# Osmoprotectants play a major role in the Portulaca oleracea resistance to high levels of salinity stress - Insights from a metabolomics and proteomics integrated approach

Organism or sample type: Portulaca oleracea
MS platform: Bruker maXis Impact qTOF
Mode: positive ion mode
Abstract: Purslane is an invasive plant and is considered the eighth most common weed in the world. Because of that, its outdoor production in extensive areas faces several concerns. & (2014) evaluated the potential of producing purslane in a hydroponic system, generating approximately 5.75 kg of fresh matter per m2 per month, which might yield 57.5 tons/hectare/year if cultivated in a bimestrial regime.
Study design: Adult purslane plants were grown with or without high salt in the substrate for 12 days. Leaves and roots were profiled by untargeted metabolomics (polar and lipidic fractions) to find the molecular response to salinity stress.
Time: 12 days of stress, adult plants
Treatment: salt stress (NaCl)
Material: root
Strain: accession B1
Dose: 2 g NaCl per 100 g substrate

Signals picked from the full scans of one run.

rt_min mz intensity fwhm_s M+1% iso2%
18.76 306.894 9.7e2 8 - -
18.76 430.853 8.0e2 6 - -
18.76 570.384 7.0e2 11 - -
18.77 506.856 7.3e2 4 - -
18.80 322.827 9.2e2 6 - -
18.81 495.833 9.4e2 22 - -
18.83 473.828 1.3e3 62 - -
18.85 294.879 1.2e3 30 - -
18.85 372.319 8.3e2 9 - -
18.85 419.315 8.2e2 4 - -
18.85 393.298 7.9e2 7 - -
18.85 492.838 7.5e2 5 - -
18.86 388.255 1.1e3 23 - -
18.90 300.843 7.8e2 5 - -
18.90 297.877 1.1e3 10 - -
18.90 506.856 1.0e3 4 - -
18.90 430.850 7.8e2 5 - -
18.92 299.873 8.0e2 5 - -
18.92 474.828 7.7e2 2 - -
18.93 381.297 9.9e2 7 - -
18.93 440.870 8.1e2 4 - -
18.95 489.807 1.0e3 7 - -
18.96 306.894 1.1e3 22 - -
18.97 388.254 1.1e3 23 - -
18.97 509.849 9.3e2 31 - -
19.00 297.878 1.0e3 13 - -
19.00 316.869 9.4e2 31 - -
19.00 634.836 8.0e2 4 - -
19.03 368.884 8.8e2 8 - -
19.03 322.915 8.6e2 5 - -
19.07 299.872 9.8e2 9 - -
19.07 492.837 8.1e2 10 - -
19.10 372.885 7.3e2 15 - -
19.10 468.389 8.7e2 7 - -
19.12 923.011 8.1e2 12 - -
19.13 372.319 8.4e2 9 - -
19.14 1521.970 7.2e2 5 - -
19.15 368.884 7.6e2 2 - -
19.19 371.227 8.6e2 4 - -
19.19 430.851 8.2e2 14 - -
19.20 548.400 8.6e2 12 - -
19.21 294.878 1.2e3 15 - -
19.21 495.832 1.1e3 27 - -
19.22 315.156 1.3e3 20 - -
19.24 419.316 7.1e2 11 - -
19.26 345.135 1.0e3 3 - -
19.26 384.856 8.6e2 2 - -
19.30 453.784 9.4e2 7 - -
19.31 432.280 1.0e3 12 - -
19.32 371.230 1.1e3 6 - -
19.33 468.389 8.6e2 7 - -
19.34 373.934 7.7e2 7 - -
19.38 372.884 8.4e2 6 - -
19.40 300.894 9.7e2 9 - -
19.40 440.873 7.0e2 3 - -
19.41 490.858 9.8e2 11 - -
19.42 923.011 7.7e2 11 - -
19.44 477.823 9.6e2 6 - -
19.44 315.157 9.1e2 16 - -
19.44 482.405 9.8e2 35 - -
19.45 526.431 8.4e2 11 - -
19.46 350.892 7.1e2 8 - -
19.50 340.259 7.4e2 5 - -
19.52 299.873 1.3e3 33 - -
19.52 492.839 8.6e2 13 - -
19.52 373.933 7.2e2 4 - -
19.53 322.915 8.8e2 14 - -
19.54 306.142 1.0e3 19 - -
19.54 306.853 8.8e2 8 - -
19.56 397.271 7.2e2 3 - -
19.59 372.319 1.0e3 8 - -
19.59 448.350 7.3e2 4 - -
19.60 378.900 1.0e3 10 - -
19.62 345.139 9.1e2 19 - -
19.63 315.156 1.0e3 21 - -
19.64 406.329 9.5e2 19 - -
19.64 473.828 9.6e2 18 - -
19.65 306.896 9.8e2 3 - -
19.68 438.379 1.0e3 46 - -
19.68 490.859 8.6e2 13 - -
19.70 294.877 1.0e3 3 - -
19.70 526.431 7.6e2 5 - -
19.71 353.266 8.5e2 19 - -
19.72 397.273 1.1e3 7 - -
19.72 868.120 9.6e2 4 - -
19.72 430.913 8.7e2 9 - -
19.72 492.836 7.7e2 10 - -
19.73 295.920 7.9e2 3 - -
19.73 780.555 7.3e2 2 - -
19.74 923.012 8.8e2 11 - -
19.77 300.896 1.0e3 21 - -
19.77 468.391 7.1e2 7 - -
19.78 495.833 9.0e2 17 - -
19.78 1521.978 8.4e2 6 - -
19.78 548.403 7.7e2 4 - -
19.79 440.872 7.5e2 2 - -
19.79 359.314 8.2e2 9 - -
19.81 372.889 8.1e2 4 - -
19.84 431.242 1.4e3 37 - -
19.84 362.866 8.5e2 15 - -
19.84 509.847 8.3e2 8 - -
19.86 867.619 7.4e2 5 - -
19.87 353.268 8.1e2 8 - -
19.88 506.852 9.6e2 14 - -
19.88 294.879 9.1e2 9 - -
19.88 526.432 8.5e2 8 - -
19.89 810.077 9.6e2 7 - -
19.89 330.177 8.0e2 6 - -
19.90 477.823 7.7e2 13 - -
19.91 923.010 8.6e2 8 - -
19.92 723.016 1.1e3 6 - -
19.92 470.333 9.2e2 4 - -
19.93 393.297 1.4e3 49 - -
19.93 359.316 7.8e2 11 - -
19.94 367.113 7.6e2 8 - -
19.94 492.840 7.5e2 3 - -
19.95 722.513 9.3e2 4 - -
19.96 654.333 1.0e3 5 - -
19.96 781.057 8.7e2 5 - -
19.97 300.200 8.0e2 3 - -
19.99 406.327 8.1e2 10 - -
19.99 448.350 8.1e2 19 - -
19.99 372.885 7.9e2 12 - -
19.99 415.271 7.8e2 4 - -
19.99 440.873 7.2e2 6 - -
20.01 378.900 8.1e2 9 - -
20.02 489.805 9.0e2 2 - -
20.04 397.272 8.6e2 3 - -
20.08 498.834 7.8e2 3 - -
20.08 300.201 7.4e2 3 - -
